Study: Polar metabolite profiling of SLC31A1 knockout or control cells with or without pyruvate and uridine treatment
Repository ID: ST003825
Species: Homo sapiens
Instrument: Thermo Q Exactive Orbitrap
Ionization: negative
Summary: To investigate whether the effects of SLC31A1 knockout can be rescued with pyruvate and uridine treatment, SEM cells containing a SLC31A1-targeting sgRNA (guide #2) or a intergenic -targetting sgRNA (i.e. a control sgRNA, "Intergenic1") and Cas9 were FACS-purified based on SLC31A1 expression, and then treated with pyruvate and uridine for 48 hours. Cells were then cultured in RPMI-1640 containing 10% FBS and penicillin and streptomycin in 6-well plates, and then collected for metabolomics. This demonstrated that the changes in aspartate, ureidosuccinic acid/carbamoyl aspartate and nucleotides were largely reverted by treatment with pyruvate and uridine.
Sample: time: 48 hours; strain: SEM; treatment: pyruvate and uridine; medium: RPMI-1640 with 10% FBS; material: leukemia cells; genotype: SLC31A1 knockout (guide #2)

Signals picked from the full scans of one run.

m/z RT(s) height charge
111.009 1133 4.1e5 -
522.806 1133 1.8e5 1
440.861 1133 1.5e5 -
750.714 1133 1.2e5 -
562.801 1133 9.8e4 -
506.832 1135 7.4e4 -
856.680 1135 1.1e5 -
355.873 1136 1.2e5 1
628.774 1136 1.4e5 1
375.869 1136 1.2e5 1
347.886 1138 7.4e4 -
400.868 1139 3.4e5 -
408.855 1140 1.4e5 -
734.738 1141 7.6e4 -
91.022 1143 2.9e5 -
124.000 1155 1.6e5 -
99.009 1161 4.0e5 -
105.019 1166 3.4e5 -
117.019 1166 3.4e5 -
342.826 1168 9.2e4 -
111.009 1176 4.1e5 -
117.019 1176 3.4e5 -
105.019 1176 3.2e5 -
101.024 1177 2.5e5 -
111.009 1180 4.0e5 -
99.009 1180 3.9e5 1
117.019 1186 3.3e5 -
111.009 1191 3.9e5 -
105.019 1196 3.3e5 -
